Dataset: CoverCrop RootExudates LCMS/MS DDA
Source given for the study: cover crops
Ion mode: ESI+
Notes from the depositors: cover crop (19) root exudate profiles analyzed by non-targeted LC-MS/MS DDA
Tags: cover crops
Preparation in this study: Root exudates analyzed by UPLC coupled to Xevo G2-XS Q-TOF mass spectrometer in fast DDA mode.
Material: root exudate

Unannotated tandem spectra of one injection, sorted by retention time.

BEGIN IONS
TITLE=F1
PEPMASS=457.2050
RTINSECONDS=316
70.0656 438
103.0447 674
109.0397 629
111.0820 795
114.0922 842
117.0561 505
125.1021 426
134.0848 640
182.1597 741
211.1140 752
245.2330 494
263.1053 449
274.1031 808
357.1628 999
399.3168 449
422.2460 539
440.2808 449
440.3213 629
END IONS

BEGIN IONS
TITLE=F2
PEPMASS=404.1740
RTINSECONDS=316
126.0636 170
147.1189 205
175.1566 154
204.0710 135
207.0712 218
207.1259 157
246.1885 138
247.1448 160
253.1585 160
261.0798 180
304.2902 196
344.1833 999
344.1971 439
345.2043 135
347.1539 508
376.2427 234
387.1744 654
402.2314 173
END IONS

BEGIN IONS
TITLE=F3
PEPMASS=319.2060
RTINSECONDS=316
109.0800 354
109.0863 536
114.0956 293
137.0744 808
140.1541 313
145.0630 171
155.0871 479
155.0956 179
159.1178 215
168.0012 252
190.1230 248
219.1502 321
220.1528 183
237.1571 842
237.1682 999
262.1291 187
304.1895 207
319.2025 187
END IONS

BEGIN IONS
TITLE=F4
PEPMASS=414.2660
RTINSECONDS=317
86.1007 321
97.1040 486
100.0815 492
114.0941 508
135.0807 362
170.1526 350
182.1141 324
182.1212 539
198.1481 999
199.1443 335
200.1324 383
208.1072 417
239.0854 308
249.1618 561
253.1391 550
309.1823 369
309.2597 315
333.1883 711
END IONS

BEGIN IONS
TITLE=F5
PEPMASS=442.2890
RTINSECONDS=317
72.0795 257
111.0493 427
114.0899 544
114.0981 300
123.1226 273
229.0683 999
256.1888 261
280.2014 239
297.2551 736
311.2301 289
351.2048 239
359.2003 239
370.2807 355
372.0752 294
388.2656 255
393.9080 272
407.2042 239
442.2896 239
END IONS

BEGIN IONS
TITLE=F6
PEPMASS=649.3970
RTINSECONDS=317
103.0369 294
112.1181 239
133.0864 999
176.1114 261
251.1018 278
281.1219 272
335.1236 266
396.2102 272
440.3100 239
460.1673 427
465.3375 388
510.2867 272
521.8773 305
597.4179 644
603.2615 294
616.5825 272
632.1948 244
641.4528 250
END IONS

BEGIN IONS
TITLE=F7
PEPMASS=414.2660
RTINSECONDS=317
100.1117 274
107.0917 279
111.0458 209
112.1132 545
124.1273 225
170.1514 581
182.1190 828
198.1534 668
200.1273 213
227.0512 201
235.1819 217
253.1511 401
273.1047 201
281.1578 438
373.2057 209
376.1998 233
397.1654 238
414.2635 999
END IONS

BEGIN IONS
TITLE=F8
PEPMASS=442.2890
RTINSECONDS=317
112.1100 421
114.0873 412
115.0419 421
166.0336 402
179.0277 617
207.0638 402
210.0801 382
210.1507 490
229.0620 402
229.2061 412
237.0859 999
253.1968 842
287.2467 598
297.2492 441
342.2538 480
382.2683 412
389.2481 421
406.3221 617
END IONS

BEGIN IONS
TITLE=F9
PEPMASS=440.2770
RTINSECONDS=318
99.0092 281
100.1151 494
113.1089 213
114.0913 999
123.0503 523
155.1305 441
157.0519 349
173.1088 431
175.1504 218
268.2096 315
276.7466 237
277.2268 262
293.1935 252
310.2614 271
380.1907 228
396.3193 300
422.2829 286
435.3353 271
END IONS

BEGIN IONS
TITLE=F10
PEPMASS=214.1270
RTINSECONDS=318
67.0604 48
91.0503 65
95.0859 41
131.0857 45
143.0746 39
151.0311 53
157.0966 178
168.0796 44
170.1022 42
171.1062 69
171.1273 44
184.1141 999
185.0628 62
185.0933 52
185.1202 912
186.1277 66
199.0994 40
199.1336 51
END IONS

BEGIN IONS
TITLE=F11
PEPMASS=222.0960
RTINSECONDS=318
94.0333 86
97.9734 51
108.0598 49
109.1054 55
111.9484 59
121.0634 95
124.1145 60
134.0963 60
146.0967 75
159.0492 55
174.1062 83
182.1462 149
194.0623 60
194.1077 70
206.0949 135
207.1032 999
208.1067 86
208.1199 147
END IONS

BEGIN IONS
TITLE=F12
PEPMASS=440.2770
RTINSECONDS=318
114.0571 245
114.0914 999
122.0672 254
145.0723 305
157.0512 833
166.1246 305
177.1299 268
185.1445 240
210.1458 412
248.0817 319
268.2203 467
300.1317 240
323.2350 275
337.2257 282
358.1282 291
422.2909 421
435.3510 356
440.2718 285
END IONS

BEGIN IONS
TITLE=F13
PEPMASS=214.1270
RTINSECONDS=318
71.0137 33
105.0726 51
119.0852 98
127.0600 149
136.0322 41
156.0844 122
157.0916 270
158.1039 63
168.0820 63
170.0973 54
184.1134 999
185.1190 795
185.1294 335
186.1153 70
186.1319 87
199.1332 55
199.1473 104
200.1387 55
END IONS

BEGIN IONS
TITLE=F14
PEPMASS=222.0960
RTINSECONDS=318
91.0593 111
95.0886 98
97.9652 137
107.0848 135
120.0870 80
122.9495 104
123.0947 80
131.0866 130
136.0753 76
145.1038 98
149.0868 80
154.0718 74
164.0652 91
181.0925 96
182.1026 156
206.0937 80
207.0971 505
207.1078 999
END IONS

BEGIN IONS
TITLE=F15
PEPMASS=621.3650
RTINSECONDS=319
230.2020 56
268.1306 32
313.2051 58
347.1680 36
390.2181 36
406.2768 44
421.3439 84
421.3625 74
432.7115 50
439.6725 56
509.3067 45
521.3682 999
522.3732 214
561.4171 53
572.4111 47
600.4304 40
603.4001 34
603.9188 44
END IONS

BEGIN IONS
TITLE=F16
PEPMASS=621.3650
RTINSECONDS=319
93.0803 66
203.0940 81
205.1127 100
261.1331 59
411.2066 54
421.3454 189
421.3625 119
475.3660 70
491.7236 122
521.3722 999
522.3669 604
522.3954 202
547.3696 67
566.2420 79
577.4019 131
588.4254 61
599.3335 59
613.3979 56
END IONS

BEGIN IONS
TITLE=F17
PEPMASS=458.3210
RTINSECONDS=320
80.0587 68
89.0603 49
102.0687 105
103.0403 38
114.0906 35
133.0827 31
133.0899 27
173.1409 24
247.1631 26
271.1789 28
322.2612 58
363.1830 27
398.3988 23
400.3243 999
401.3127 46
401.3344 87
437.6816 24
440.3466 56
END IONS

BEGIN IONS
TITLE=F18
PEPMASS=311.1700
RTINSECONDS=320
81.0388 45
81.0700 49
137.0613 62
166.1277 61
181.0914 77
182.1572 49
194.1561 657
195.1569 64
205.1275 47
212.1229 67
212.1644 245
223.1130 73
225.1294 999
230.1736 58
237.1258 64
267.1779 68
293.2287 73
293.2434 56
END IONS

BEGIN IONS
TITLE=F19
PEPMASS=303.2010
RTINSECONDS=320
95.0852 524
105.0692 990
107.0857 349
119.0833 634
119.0908 616
121.1005 600
131.0878 745
133.1011 434
133.1066 766
143.0854 315
145.1024 913
147.1167 999
159.1187 561
171.1200 325
187.1543 322
190.1812 313
201.1653 444
243.2161 324
END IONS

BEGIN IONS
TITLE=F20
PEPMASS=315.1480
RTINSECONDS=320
107.0604 999
107.0676 463
108.0648 126
119.0830 99
124.0536 102
137.1294 207
149.0989 117
154.0594 165
173.0998 150
179.0151 144
181.1042 111
185.1053 195
186.0921 120
189.1416 195
211.1161 152
217.0196 123
264.1126 159
269.0950 234
END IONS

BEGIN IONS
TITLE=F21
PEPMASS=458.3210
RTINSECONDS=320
89.0599 104
102.0663 54
102.0732 44
114.0938 50
124.0782 33
133.0855 119
204.0703 20
210.0449 18
244.1403 21
261.1921 19
267.1080 27
272.2134 20
377.1426 18
400.3201 999
401.3263 164
401.7819 24
414.2179 18
458.3155 53
END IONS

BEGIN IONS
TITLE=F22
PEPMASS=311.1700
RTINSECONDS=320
119.0892 126
121.1000 143
147.1091 96
159.1171 156
181.1121 97
185.1000 87
194.1488 255
194.1572 530
195.1092 132
195.1199 182
199.1197 94
212.1259 129
212.1588 134
212.1701 112
225.1284 999
238.1401 105
241.1228 96
311.1671 83
END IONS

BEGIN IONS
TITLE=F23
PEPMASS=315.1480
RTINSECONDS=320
107.0616 999
107.0868 60
114.0927 77
146.1017 54
169.0677 69
173.0846 194
189.1375 272
189.1483 159
202.1773 61
205.1209 52
211.1191 52
214.0923 118
224.1564 58
233.1612 191
233.1750 63
243.1460 57
265.0891 120
270.1819 71
END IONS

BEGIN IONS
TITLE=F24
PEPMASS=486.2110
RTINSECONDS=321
133.0925 163
148.0931 216
210.1152 204
211.1304 122
216.0344 157
226.0723 160
274.7032 166
295.8809 125
297.6849 134
313.1812 306
329.7741 230
371.2079 140
423.7831 146
435.2279 152
451.2972 195
457.2167 312
457.2355 999
457.7466 180
END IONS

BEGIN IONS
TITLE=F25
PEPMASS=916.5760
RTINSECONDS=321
89.0696 91
117.0933 55
133.0818 91
133.0894 112
310.2122 121
326.2210 147
440.2504 75
590.5148 126
722.7234 54
750.5938 55
849.4207 67
895.7180 81
896.1245 108
899.5349 118
899.5631 58
900.5455 115
900.5723 109
916.5717 999
END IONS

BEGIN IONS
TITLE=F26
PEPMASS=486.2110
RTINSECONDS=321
69.0729 132
115.0795 103
202.1473 103
215.1513 108
224.1900 132
273.1301 108
279.2123 126
337.1770 147
338.1158 108
344.2422 132
351.7411 144
366.2818 168
449.2849 129
457.2307 999
457.7348 505
468.1870 157
468.2458 111
468.2936 142
END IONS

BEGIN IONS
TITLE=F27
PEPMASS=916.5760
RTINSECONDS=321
177.1111 466
244.1402 495
396.7902 323
573.2313 352
592.2114 428
699.3990 457
720.3360 400
757.1552 333
812.6789 485
821.9673 485
869.7102 342
877.2900 380
882.4173 361
899.5402 380
899.5641 540
900.5619 999
904.8163 704
910.3150 571
END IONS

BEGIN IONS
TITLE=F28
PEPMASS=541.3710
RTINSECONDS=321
196.1692 270
210.1507 163
214.2023 156
254.1190 118
284.2221 122
350.1800 174
357.2893 120
394.3141 178
397.3052 999
397.3236 400
400.2293 165
411.2809 140
436.0428 368
481.8176 167
523.3925 361
524.3065 125
524.4072 178
541.3652 306
END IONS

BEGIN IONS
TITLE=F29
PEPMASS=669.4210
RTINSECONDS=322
207.0724 34
283.1762 24
301.2489 22
332.1201 24
381.1016 22
465.2418 30
471.7381 27
522.2757 44
555.5393 35
584.2935 31
590.3711 22
598.8160 26
611.3277 27
629.1953 29
630.3155 29
651.2629 30
661.8089 25
669.4309 999
END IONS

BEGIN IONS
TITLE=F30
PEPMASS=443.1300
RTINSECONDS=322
59.0524 163
98.0986 117
107.0895 102
112.1147 175
195.0996 107
221.1998 122
229.0632 393
229.0761 999
230.0761 180
233.0553 107
269.1087 122
309.2271 119
314.1376 107
350.8735 156
377.1766 109
383.1183 163
426.2535 185
426.3369 297
END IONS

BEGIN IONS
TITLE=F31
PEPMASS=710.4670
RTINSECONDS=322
212.0927 34
243.1469 26
295.1935 46
331.1245 52
394.1379 21
469.2608 22
480.9750 24
538.2737 22
609.4176 25
616.3160 30
652.3303 27
654.7422 23
657.5338 25
679.8223 28
694.2938 52
694.4933 24
703.7558 36
710.4771 999
END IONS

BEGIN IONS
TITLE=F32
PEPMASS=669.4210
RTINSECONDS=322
127.0462 59
212.1505 61
271.1193 64
325.1346 141
410.2802 91
469.4514 65
508.3107 47
571.2506 90
581.2702 62
607.2332 75
629.2012 73
651.3346 83
652.3030 52
652.4194 90
655.9260 47
661.9658 112
664.3267 48
669.4196 999
END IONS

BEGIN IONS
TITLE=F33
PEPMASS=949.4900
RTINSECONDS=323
234.1030 32
380.1512 44
489.2393 33
578.7127 41
615.1488 41
619.0854 41
676.1357 38
691.3281 41
771.3857 57
818.2512 35
845.7853 38
851.3004 91
863.2748 56
883.9242 59
918.8661 42
920.9158 61
945.6542 82
949.4897 999
END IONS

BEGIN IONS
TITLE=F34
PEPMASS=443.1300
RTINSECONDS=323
96.0866 143
125.0968 163
167.0711 173
191.1242 137
227.1851 146
229.0638 999
229.0813 273
269.0994 329
269.1121 225
279.2179 235
286.1236 186
311.2469 198
332.2732 231
362.1647 245
377.1089 163
416.2425 267
425.3088 172
426.3346 199
END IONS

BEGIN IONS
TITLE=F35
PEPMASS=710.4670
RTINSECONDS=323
187.1234 538
210.0883 476
273.1137 523
329.1813 476
342.1737 461
359.1366 630
385.1425 523
552.6902 476
574.7213 584
630.2795 723
636.3090 476
677.3597 723
686.9198 661
687.4731 461
692.2955 584
694.4719 999
701.4648 692
705.0149 661
END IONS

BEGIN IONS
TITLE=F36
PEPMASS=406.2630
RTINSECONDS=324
113.1142 531
119.0848 640
149.0983 467
189.1740 770
196.1462 705
209.1710 770
247.0545 572
247.0634 459
263.1235 727
301.2290 835
304.1593 467
325.2132 498
326.1365 477
347.2471 651
366.2104 586
388.3185 999
389.2355 638
406.2660 877
END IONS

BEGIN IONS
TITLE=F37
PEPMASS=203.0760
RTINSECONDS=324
91.0544 16
117.0766 29
119.0839 17
120.0933 19
127.0547 14
128.0620 50
143.0865 18
145.0631 329
145.0705 264
146.0804 21
147.1177 17
159.0805 256
160.0896 999
161.0937 65
174.0630 22
175.1119 14
188.0852 182
189.0815 32
END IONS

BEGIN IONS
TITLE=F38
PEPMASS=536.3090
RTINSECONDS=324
210.1619 122
213.1575 168
264.2069 142
268.2220 231
293.1605 336
299.1751 135
374.9488 122
393.2033 125
393.2163 168
408.3054 181
418.2022 254
420.1525 132
424.1480 125
436.3148 999
436.3305 221
437.3185 247
518.2728 155
520.3351 185
END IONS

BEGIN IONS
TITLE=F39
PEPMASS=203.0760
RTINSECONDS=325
115.0504 18
116.0578 13
117.0736 31
128.0584 26
129.0729 15
133.0758 33
142.0762 17
145.0647 386
146.0758 24
159.0803 266
159.0908 46
160.0885 999
161.0865 44
161.0948 33
173.0587 15
174.1101 13
188.0843 254
189.0955 26
END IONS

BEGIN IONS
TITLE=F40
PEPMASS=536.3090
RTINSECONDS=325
195.1557 247
206.1299 247
245.2619 271
387.1190 353
392.3013 500
436.3143 999
436.3325 283
437.3107 418
453.3325 329
458.3420 276
469.3331 847
472.2670 265
491.2475 276
494.2517 235
494.6959 276
497.3192 259
518.2742 235
519.2866 300
END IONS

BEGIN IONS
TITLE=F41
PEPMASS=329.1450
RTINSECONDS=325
182.1511 49
186.1126 29
197.0971 236
198.0985 28
209.0979 65
210.1075 40
211.1105 76
212.1091 23
227.1079 999
228.1103 123
228.1254 37
239.1008 39
239.1117 40
239.1413 26
257.1178 25
269.1195 248
269.1638 28
270.1247 27
END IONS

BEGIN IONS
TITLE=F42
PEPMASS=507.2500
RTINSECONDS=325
114.0928 498
261.1497 284
283.2152 305
305.0346 343
317.2030 364
320.1956 284
333.2875 670
351.2447 514
353.2465 622
364.7761 434
379.2696 413
379.2863 305
387.1740 343
462.3828 766
479.2498 584
484.2888 305
489.2191 305
507.2439 999
END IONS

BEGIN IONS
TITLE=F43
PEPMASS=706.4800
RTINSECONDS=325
187.1378 38
453.3531 26
473.3547 25
476.1135 27
520.8814 39
521.3791 28
522.2156 55
542.2764 68
584.9249 37
639.3844 32
641.9387 40
645.9540 27
663.3690 27
697.4683 37
697.9973 128
698.4721 39
698.5011 34
706.4901 999
END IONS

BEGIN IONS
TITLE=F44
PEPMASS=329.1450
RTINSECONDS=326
182.0647 30
182.1567 42
197.0967 293
198.0958 29
209.0978 168
211.1126 112
227.1066 999
228.1127 102
239.1131 143
239.1474 59
239.1618 30
240.1183 38
241.1240 50
248.1748 31
257.1194 36
269.1109 79
269.1206 223
270.1256 29
END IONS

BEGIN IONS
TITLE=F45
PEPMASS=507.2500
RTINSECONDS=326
114.0913 656
161.0756 223
196.1689 233
224.1305 266
227.0982 266
241.2016 319
277.2279 257
282.2635 228
335.7452 233
354.1368 309
367.2960 404
409.1921 223
453.2024 243
471.7343 233
472.2951 228
479.2360 307
479.2579 999
489.2430 276
END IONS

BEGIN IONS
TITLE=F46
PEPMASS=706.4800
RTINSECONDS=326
204.1107 379
228.1635 483
376.2246 442
544.0871 328
557.7593 305
565.2725 328
577.9034 393
577.9232 320
633.9560 310
634.4519 724
634.9637 456
635.5016 374
641.4521 678
677.3541 310
697.4918 477
697.9861 508
698.4857 999
698.9781 368
END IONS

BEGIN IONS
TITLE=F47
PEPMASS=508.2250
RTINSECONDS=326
114.0847 337
197.1843 444
211.1523 320
295.1228 411
303.2029 416
330.9615 555
340.7657 366
380.7318 588
419.2570 300
432.4424 346
445.0776 333
457.0940 340
463.2373 425
479.2323 711
479.2479 713
479.7458 999
480.2489 405
491.1689 287
END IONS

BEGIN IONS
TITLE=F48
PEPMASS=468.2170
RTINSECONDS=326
114.0914 999
121.1052 427
123.1166 732
149.0998 366
173.1363 458
210.1498 397
220.1877 511
260.1491 442
264.2074 488
273.1894 473
281.1924 404
338.0779 526
358.1675 450
362.1900 610
422.2280 572
437.7413 366
451.2463 374
468.2216 483
END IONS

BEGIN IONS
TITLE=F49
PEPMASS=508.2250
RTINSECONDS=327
123.0816 166
207.0861 181
208.1658 170
209.1689 170
210.1579 229
262.1329 455
264.0936 263
272.1048 225
274.0993 211
342.7360 429
345.2115 192
387.7648 188
436.3253 270
451.2527 200
456.8512 207
479.2420 762
479.2576 491
479.7480 999
END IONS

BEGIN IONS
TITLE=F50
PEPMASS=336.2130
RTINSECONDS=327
109.1014 496
112.0840 344
114.0925 450
120.0864 304
131.0841 288
182.1619 368
200.1194 256
203.1520 431
204.9974 999
249.1224 552
255.0645 352
263.2160 296
274.2227 320
276.2000 336
290.2055 559
294.1832 424
318.2423 312
336.2126 320
END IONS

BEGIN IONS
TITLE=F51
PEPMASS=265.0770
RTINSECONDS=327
133.0786 175
143.0877 160
145.0740 137
145.1021 135
149.0209 189
159.0823 177
169.1084 152
182.0950 135
188.0836 139
203.1116 152
205.0731 214
205.0863 999
205.0950 515
219.0943 540
219.1044 683
220.1029 188
221.1144 163
251.1463 152
END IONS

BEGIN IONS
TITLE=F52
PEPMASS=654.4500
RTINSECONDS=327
114.0956 283
125.0890 140
182.1564 140
195.2502 114
312.1899 121
340.2582 119
341.2361 143
341.2701 197
423.1795 155
441.2446 195
453.3555 124
454.3314 214
597.4141 195
597.9196 176
618.2438 147
636.4727 859
637.3093 117
637.4662 999
END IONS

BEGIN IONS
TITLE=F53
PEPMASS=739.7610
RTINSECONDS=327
229.1169 999
229.1250 283
230.1182 320
435.7177 242
453.1673 188
464.6747 188
507.1148 188
582.2115 299
591.2088 209
616.7125 405
637.7245 197
644.7144 201
665.2470 184
677.9105 184
686.3713 225
698.2597 209
716.8932 303
722.5088 243
END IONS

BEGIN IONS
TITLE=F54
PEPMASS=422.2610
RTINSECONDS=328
79.0584 284
114.0946 698
146.0829 446
149.0250 284
157.0905 310
181.0914 491
196.1796 637
212.1797 304
239.1213 349
242.0811 355
292.2088 478
323.1900 336
327.2819 375
355.6985 355
359.2639 284
404.2647 556
405.2713 732
422.2610 999
END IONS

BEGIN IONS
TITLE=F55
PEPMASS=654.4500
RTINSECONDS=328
253.1609 114
292.1727 111
339.2897 124
340.2601 146
341.2528 177
393.3013 144
397.3312 134
415.3102 141
456.1943 141
511.1849 162
524.3834 163
593.3336 169
605.1917 182
607.6365 114
632.9541 131
636.4747 293
637.4604 999
640.4478 247
END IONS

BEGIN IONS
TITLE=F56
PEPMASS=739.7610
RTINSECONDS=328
112.1214 158
132.0682 153
133.0874 167
159.0889 183
229.1230 999
230.1199 113
364.8235 110
505.2829 130
506.7016 195
637.4707 191
663.2858 123
711.7704 150
718.0244 188
718.5167 180
722.3199 123
722.4910 165
725.9935 150
730.7540 113
END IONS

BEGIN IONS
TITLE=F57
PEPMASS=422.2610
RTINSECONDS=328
93.0697 522
107.0877 432
114.0959 525
158.1171 335
164.1532 484
191.1149 343
196.1709 470
207.0648 999
210.1562 647
224.1664 410
228.1560 392
237.1125 398
271.1660 343
276.0976 335
279.0825 321
326.2841 335
389.8297 760
404.2617 440
END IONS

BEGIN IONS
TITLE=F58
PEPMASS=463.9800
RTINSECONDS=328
114.0894 999
196.1715 330
210.1483 543
213.1994 345
227.1762 678
228.1566 381
268.2164 849
322.2534 304
323.2451 370
324.7620 438
326.2825 727
333.2675 365
333.7751 280
343.0396 339
389.8014 274
389.8149 374
423.2091 265
434.3568 291
END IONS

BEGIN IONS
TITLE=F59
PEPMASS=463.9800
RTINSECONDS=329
114.0928 999
155.1289 275
155.1431 234
196.1655 351
196.1775 480
209.1690 520
210.1503 514
212.1767 431
220.1874 190
223.1520 184
259.1543 327
268.2181 236
276.7220 374
276.7344 183
323.2264 275
326.2828 251
396.8380 200
453.3717 246
END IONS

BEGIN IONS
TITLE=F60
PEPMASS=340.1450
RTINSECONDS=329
81.0670 308
97.0287 275
103.0585 549
108.0472 295
111.0468 335
126.0710 442
135.0792 348
137.0563 429
182.1537 282
195.0995 462
211.1191 476
241.1459 302
251.1242 784
277.1367 288
293.1522 362
293.1708 999
293.1870 368
322.2784 315
END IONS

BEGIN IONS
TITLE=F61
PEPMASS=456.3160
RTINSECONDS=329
89.0632 680
100.1096 566
112.1238 646
164.0790 484
174.1565 711
192.1060 463
210.1335 536
220.1778 474
258.1788 474
282.2636 566
293.0912 999
333.1100 443
389.8198 577
410.0559 525
411.2079 566
411.2351 713
428.7209 556
439.2862 541
END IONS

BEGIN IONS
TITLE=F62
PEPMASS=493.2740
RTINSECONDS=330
102.0693 686
114.0894 838
117.1504 464
124.0788 545
133.0854 809
140.0725 444
143.1213 454
149.0202 656
152.0752 535
325.0576 444
340.2269 505
340.2445 464
350.2173 616
355.7643 999
372.2761 434
411.1560 424
476.2995 454
476.3394 424
END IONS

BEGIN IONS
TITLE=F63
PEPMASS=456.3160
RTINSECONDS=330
137.0526 535
145.1107 535
159.1557 611
163.1416 561
194.1583 494
227.1841 542
255.2027 990
288.1738 615
294.1162 508
317.2104 708
322.2588 481
385.2407 561
395.2454 588
438.3340 999
439.2420 962
439.3559 601
440.3162 615
448.7727 561
END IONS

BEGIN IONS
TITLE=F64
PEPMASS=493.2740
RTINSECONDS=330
89.0652 547
114.0916 456
133.0839 583
133.0907 999
223.1520 483
255.1288 583
266.1458 447
276.7336 438
297.9055 492
303.1515 602
449.2157 447
454.3396 474
458.2756 520
467.8386 474
475.2488 456
475.2856 730
476.2624 775
487.2499 483
END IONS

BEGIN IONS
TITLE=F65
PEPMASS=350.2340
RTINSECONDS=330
83.0499 96
98.0946 98
161.0581 103
173.1260 130
173.1385 142
183.1317 92
191.1422 421
192.1493 94
204.2248 105
208.1642 121
209.0583 190
210.0888 126
221.0921 149
290.2416 409
290.2567 999
291.0788 89
291.2440 94
332.1553 153
END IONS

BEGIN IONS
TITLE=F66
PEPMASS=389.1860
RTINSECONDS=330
107.0843 375
110.0788 476
114.0918 563
199.0479 262
209.1608 362
210.1467 436
214.1989 308
215.1387 322
230.2284 288
257.1369 262
259.2068 342
273.1456 302
303.0553 302
307.1697 329
307.2375 275
314.7254 275
324.2490 342
331.2137 999
END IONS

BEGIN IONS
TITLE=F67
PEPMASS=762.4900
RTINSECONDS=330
268.1595 21
309.1516 21
361.1694 17
370.1475 34
389.6645 18
424.2087 29
563.4268 20
565.2455 24
607.2588 20
633.1358 18
687.4993 19
699.5007 22
702.5870 23
753.6277 20
754.0255 31
754.5336 18
755.5476 25
762.4966 999
END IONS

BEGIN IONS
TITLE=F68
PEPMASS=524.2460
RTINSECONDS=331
112.0808 313
114.0927 999
215.0947 364
219.1400 576
254.1910 390
259.1506 288
268.1497 339
271.1113 415
306.2303 313
308.0913 288
324.2466 373
324.7491 466
362.2634 364
432.7870 415
483.2039 483
488.2930 356
506.3481 430
507.2573 423
END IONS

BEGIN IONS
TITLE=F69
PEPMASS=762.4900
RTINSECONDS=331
184.1282 21
245.2077 22
260.2192 18
367.0867 23
498.0162 20
573.1523 23
575.2700 26
646.1703 24
691.0179 31
706.2678 21
714.9110 29
719.5030 26
722.6946 58
730.5967 40
735.4727 19
743.2222 29
755.5132 19
762.4983 999
END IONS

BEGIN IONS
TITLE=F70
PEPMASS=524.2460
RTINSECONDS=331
89.0616 452
112.1052 421
113.1042 505
114.0910 768
207.0677 442
252.1743 642
261.1220 421
270.1963 936
290.1791 862
329.1234 515
352.7982 452
386.7337 999
408.2341 526
426.1955 652
453.2740 473
470.2891 473
502.7511 431
524.2400 501
END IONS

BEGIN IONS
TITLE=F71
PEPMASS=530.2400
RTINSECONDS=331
103.0446 141
117.1444 160
139.1377 135
181.1057 144
213.1977 150
235.1373 244
248.1783 125
279.1184 122
281.7157 122
310.2203 329
407.7845 141
439.0298 144
470.9416 125
479.2863 182
501.2442 347
501.2595 999
501.7613 339
502.2534 150
END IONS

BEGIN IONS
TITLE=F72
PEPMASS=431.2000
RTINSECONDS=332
107.0828 518
116.0647 580
135.1143 567
147.0685 592
166.1282 592
168.0771 580
182.1584 999
196.1730 493
210.1443 789
213.2105 506
217.0898 604
219.0949 592
246.1835 654
269.2322 703
304.7990 567
325.2206 555
349.1878 580
413.2156 617
END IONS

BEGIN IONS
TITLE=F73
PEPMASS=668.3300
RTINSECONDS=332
114.0935 412
265.1320 443
281.1162 463
455.2203 834
504.6712 453
562.8722 422
565.1796 391
575.3641 999
605.2076 391
609.7959 731
631.3328 525
646.4512 422
651.2922 434
659.4839 566
660.3003 422
662.0699 680
663.1336 628
668.3325 653
END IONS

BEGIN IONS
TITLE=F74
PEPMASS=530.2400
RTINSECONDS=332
99.0537 102
133.0957 109
148.1166 97
270.2119 106
285.1816 88
373.2993 150
383.2026 91
427.7587 91
440.6786 108
449.2804 102
450.1963 102
458.7951 98
501.2557 999
501.2787 251
501.7545 235
501.7749 150
502.2608 142
512.2394 88
END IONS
